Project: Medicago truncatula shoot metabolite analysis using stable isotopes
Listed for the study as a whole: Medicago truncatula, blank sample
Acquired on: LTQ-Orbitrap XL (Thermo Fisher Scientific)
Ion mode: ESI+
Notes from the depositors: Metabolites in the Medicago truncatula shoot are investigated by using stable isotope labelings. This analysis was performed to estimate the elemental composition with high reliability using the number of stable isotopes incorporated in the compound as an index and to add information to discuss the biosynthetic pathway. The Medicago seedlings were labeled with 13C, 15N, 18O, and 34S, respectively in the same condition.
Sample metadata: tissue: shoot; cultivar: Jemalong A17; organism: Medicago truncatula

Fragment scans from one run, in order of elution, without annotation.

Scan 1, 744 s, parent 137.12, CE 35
90.02 = 100
91.06 = 15

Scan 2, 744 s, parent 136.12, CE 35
89.00 = 100
90.00 = 49
117.94 = 2
119.13 = 4

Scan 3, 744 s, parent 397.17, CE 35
122.01 = 7
140.12 = 2
308.32 = 5
351.39 = 26
352.29 = 100

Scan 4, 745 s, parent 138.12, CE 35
90.08 = 69
91.07 = 100
121.01 = 5

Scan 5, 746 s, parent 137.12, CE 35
90.05 = 100
91.12 = 15

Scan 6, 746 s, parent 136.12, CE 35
89.04 = 100
90.06 = 48
118.02 = 2
119.07 = 5

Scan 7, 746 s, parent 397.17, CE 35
122.03 = 7
140.14 = 2
308.29 = 5
351.42 = 28
352.29 = 100

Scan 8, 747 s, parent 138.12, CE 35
90.03 = 62
91.03 = 100
120.99 = 8

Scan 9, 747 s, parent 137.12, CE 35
90.07 = 100
91.04 = 17

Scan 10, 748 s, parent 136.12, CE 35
89.04 = 100
90.07 = 49
119.09 = 4

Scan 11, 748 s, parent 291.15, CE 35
125.17 = 5
135.10 = 4
156.28 = 2
157.18 = 22
159.19 = 3
172.07 = 100
190.22 = 6
273.13 = 17
274.24 = 5

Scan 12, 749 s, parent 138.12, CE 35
90.09 = 65
91.05 = 100
121.11 = 5

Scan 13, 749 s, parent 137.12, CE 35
90.05 = 100
91.09 = 18

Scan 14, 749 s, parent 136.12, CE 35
89.02 = 100
90.07 = 51
118.99 = 2

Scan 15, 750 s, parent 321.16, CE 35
133.20 = 2
137.05 = 5
168.09 = 4
169.06 = 3
268.06 = 5
275.30 = 3
284.94 = 5
303.26 = 29
303.99 = 100
312.55 = 4

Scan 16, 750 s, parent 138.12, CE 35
90.10 = 62
91.00 = 100
121.10 = 2

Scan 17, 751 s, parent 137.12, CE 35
90.07 = 100
91.05 = 17

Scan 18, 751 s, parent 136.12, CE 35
89.00 = 100
90.03 = 49

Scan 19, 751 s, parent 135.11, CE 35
88.07 = 100
89.03 = 95
107.02 = 5
112.57 = 3

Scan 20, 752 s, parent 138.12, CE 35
90.07 = 59
91.03 = 100

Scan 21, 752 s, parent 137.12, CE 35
90.04 = 100
91.02 = 17

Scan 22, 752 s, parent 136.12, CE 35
89.03 = 100
90.05 = 52

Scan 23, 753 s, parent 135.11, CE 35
88.01 = 97
89.02 = 100
107.12 = 3

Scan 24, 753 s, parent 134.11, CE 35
87.09 = 15
88.00 = 100

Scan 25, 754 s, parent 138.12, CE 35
90.09 = 60
91.03 = 100

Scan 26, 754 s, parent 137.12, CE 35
90.04 = 100
91.07 = 18

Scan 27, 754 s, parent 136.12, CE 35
89.04 = 100
90.02 = 48

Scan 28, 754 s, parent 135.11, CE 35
88.01 = 100
89.07 = 95
107.14 = 2

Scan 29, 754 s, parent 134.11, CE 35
87.07 = 15
88.00 = 100

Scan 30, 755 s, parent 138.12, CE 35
90.07 = 62
91.05 = 100

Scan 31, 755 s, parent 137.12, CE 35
90.05 = 100
91.13 = 17

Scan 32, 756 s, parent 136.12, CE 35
89.03 = 100
90.04 = 45

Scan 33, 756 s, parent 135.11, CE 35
88.04 = 100
89.05 = 99
107.01 = 5

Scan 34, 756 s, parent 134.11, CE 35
87.02 = 16
88.02 = 100

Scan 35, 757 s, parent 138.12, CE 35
90.05 = 59
91.07 = 100

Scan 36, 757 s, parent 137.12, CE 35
90.04 = 100
91.02 = 19

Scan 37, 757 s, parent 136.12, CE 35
89.02 = 100
90.01 = 47
119.01 = 2

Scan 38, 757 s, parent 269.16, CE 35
110.16 = 3
120.14 = 19
122.00 = 55
124.09 = 8
132.07 = 2
233.08 = 3
241.22 = 100
251.15 = 34
252.22 = 2

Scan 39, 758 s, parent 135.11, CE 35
88.07 = 100
89.05 = 88
93.01 = 3
107.05 = 6
116.97 = 2
118.06 = 3

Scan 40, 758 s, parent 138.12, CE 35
90.06 = 63
91.09 = 100

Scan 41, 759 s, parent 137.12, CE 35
90.05 = 100
91.05 = 16

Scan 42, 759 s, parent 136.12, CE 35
89.05 = 100
90.02 = 44
119.10 = 3

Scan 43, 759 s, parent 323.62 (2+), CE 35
134.11 = 71
135.12 = 97
256.49 = 100
314.57 = 94
315.39 = 62
378.37 = 85
379.25 = 94
380.21 = 51
512.21 = 66
513.24 = 53

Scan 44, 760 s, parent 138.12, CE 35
90.07 = 69
91.06 = 100

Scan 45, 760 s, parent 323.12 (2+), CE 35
134.09 = 76
135.02 = 77
256.02 = 72
256.81 = 61
314.09 = 80
314.93 = 100
378.20 = 97
379.19 = 77
511.35 = 66
512.31 = 57

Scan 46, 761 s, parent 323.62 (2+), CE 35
134.04 = 64
135.02 = 100
256.44 = 76
257.29 = 53
314.55 = 80
315.38 = 72
378.27 = 70
379.22 = 95
380.19 = 50
512.24 = 63

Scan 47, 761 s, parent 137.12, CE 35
90.01 = 100
91.11 = 15

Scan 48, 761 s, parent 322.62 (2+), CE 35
134.07 = 77
135.09 = 54
256.39 = 66
290.49 = 44
313.59 = 64
314.37 = 100
377.23 = 59
378.16 = 90
379.20 = 51
511.25 = 62

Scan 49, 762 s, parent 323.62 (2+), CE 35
134.07 = 61
135.01 = 100
256.97 = 72
313.93 = 43
315.05 = 85
378.23 = 62
379.24 = 87
380.25 = 56
512.28 = 42
513.35 = 38

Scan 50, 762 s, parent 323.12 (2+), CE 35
134.09 = 77
135.07 = 88
256.03 = 74
256.85 = 61
314.13 = 79
314.86 = 100
378.23 = 91
379.22 = 94
511.25 = 60
512.29 = 67

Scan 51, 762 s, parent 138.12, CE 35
91.08 = 100

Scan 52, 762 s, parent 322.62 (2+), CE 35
134.07 = 81
256.35 = 73
290.96 = 61
313.54 = 74
314.39 = 100
377.24 = 74
378.18 = 92
379.24 = 62
510.25 = 59
511.21 = 75

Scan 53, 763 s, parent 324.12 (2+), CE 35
134.12 = 50
135.07 = 95
256.91 = 100
291.89 = 54
315.04 = 94
378.22 = 37
379.23 = 98
380.26 = 67
512.43 = 41
513.26 = 61

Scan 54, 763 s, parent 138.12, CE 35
90.02 = 74
91.06 = 100
120.08 = 2

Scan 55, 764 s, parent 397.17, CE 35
122.13 = 6
140.17 = 2
308.23 = 6
351.33 = 25
352.30 = 100

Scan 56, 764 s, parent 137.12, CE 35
90.05 = 100
91.03 = 14
116.28 = 3
125.20 = 2

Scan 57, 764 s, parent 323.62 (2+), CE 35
134.12 = 63
135.08 = 91
256.45 = 82
291.88 = 44
314.58 = 76
315.35 = 49
378.27 = 71
379.16 = 100
512.26 = 59
513.25 = 42

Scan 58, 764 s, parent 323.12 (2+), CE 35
134.09 = 76
135.13 = 82
256.88 = 71
291.07 = 53
314.06 = 80
314.81 = 100
378.27 = 86
379.23 = 94
511.27 = 61
512.28 = 66

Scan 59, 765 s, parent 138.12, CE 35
90.05 = 75
91.05 = 100
120.06 = 2
121.05 = 2
125.24 = 2

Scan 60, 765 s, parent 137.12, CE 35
90.00 = 100
90.98 = 15
116.21 = 2
120.10 = 2
125.22 = 3

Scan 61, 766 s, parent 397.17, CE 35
122.07 = 7
140.04 = 3
308.32 = 6
351.49 = 35
352.25 = 100
379.24 = 3

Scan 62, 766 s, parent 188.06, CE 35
143.08 = 26
144.13 = 4
172.29 = 13
173.12 = 100

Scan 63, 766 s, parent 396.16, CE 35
122.11 = 8
140.10 = 3
307.28 = 3
308.30 = 6
350.32 = 27
351.32 = 100
352.24 = 33
377.49 = 3
378.21 = 6

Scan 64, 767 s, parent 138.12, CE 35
90.03 = 69
91.05 = 100

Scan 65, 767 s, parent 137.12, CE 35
90.04 = 100
91.07 = 15

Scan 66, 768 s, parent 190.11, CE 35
143.13 = 19
144.14 = 3
172.22 = 5
173.11 = 100

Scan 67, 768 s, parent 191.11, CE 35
144.17 = 28
173.19 = 7
174.08 = 100

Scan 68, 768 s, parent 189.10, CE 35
142.09 = 21
143.20 = 6
171.24 = 6
172.10 = 100

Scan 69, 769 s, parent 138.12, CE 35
90.04 = 61
91.05 = 100

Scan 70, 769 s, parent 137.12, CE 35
90.02 = 100
91.04 = 17

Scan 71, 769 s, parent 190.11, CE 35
143.08 = 24
144.16 = 3
173.04 = 100

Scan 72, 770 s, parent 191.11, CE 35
144.10 = 25
174.03 = 100

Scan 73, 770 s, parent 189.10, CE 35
142.11 = 21
143.13 = 7
171.24 = 5
172.07 = 100

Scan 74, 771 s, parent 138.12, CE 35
90.09 = 68
91.06 = 100

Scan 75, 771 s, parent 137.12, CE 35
90.03 = 100
91.17 = 18

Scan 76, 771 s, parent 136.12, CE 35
89.00 = 100
90.02 = 53
119.07 = 3

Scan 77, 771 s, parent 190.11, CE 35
143.16 = 23
144.11 = 3
173.01 = 100

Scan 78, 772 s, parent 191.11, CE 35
144.16 = 24
174.07 = 100

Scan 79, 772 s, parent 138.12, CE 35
90.02 = 58
91.06 = 100

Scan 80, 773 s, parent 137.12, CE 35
90.02 = 100
91.01 = 21

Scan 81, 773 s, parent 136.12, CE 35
89.05 = 100
90.00 = 50

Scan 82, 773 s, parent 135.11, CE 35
88.03 = 100
89.03 = 92
107.11 = 3

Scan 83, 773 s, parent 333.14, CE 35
167.14 = 4
168.19 = 4
169.21 = 5
170.19 = 3
255.91 = 6
282.23 = 5
290.18 = 7
291.20 = 8
299.95 = 38
317.85 = 100

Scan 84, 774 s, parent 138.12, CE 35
90.08 = 59
91.05 = 100

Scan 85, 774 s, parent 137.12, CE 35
90.03 = 100
91.02 = 20

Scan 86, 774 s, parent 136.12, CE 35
89.07 = 100
90.07 = 47

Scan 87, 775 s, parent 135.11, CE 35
88.01 = 100
89.01 = 96
107.15 = 2
118.09 = 2

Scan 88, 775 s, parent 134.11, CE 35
87.06 = 100
88.05 = 49
117.02 = 2

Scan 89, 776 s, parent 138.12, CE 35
90.06 = 61
91.08 = 100

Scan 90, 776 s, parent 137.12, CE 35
90.02 = 100
91.03 = 19

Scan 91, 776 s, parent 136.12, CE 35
89.04 = 100
90.02 = 46

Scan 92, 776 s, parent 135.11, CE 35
88.02 = 100
89.03 = 88
107.09 = 3

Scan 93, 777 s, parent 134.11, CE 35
86.19 = 2
87.04 = 100
88.03 = 50
115.99 = 2

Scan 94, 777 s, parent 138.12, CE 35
90.09 = 64
91.06 = 100

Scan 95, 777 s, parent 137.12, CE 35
90.04 = 100
91.05 = 17

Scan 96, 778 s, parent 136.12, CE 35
89.03 = 100
90.10 = 47

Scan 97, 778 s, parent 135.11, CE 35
88.01 = 100
88.99 = 83
107.05 = 5
117.00 = 2
117.98 = 2

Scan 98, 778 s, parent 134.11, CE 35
87.01 = 100
88.14 = 52
116.01 = 4
117.06 = 3

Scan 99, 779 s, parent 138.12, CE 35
90.07 = 69
91.03 = 100

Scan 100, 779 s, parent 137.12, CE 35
90.02 = 100
91.09 = 18
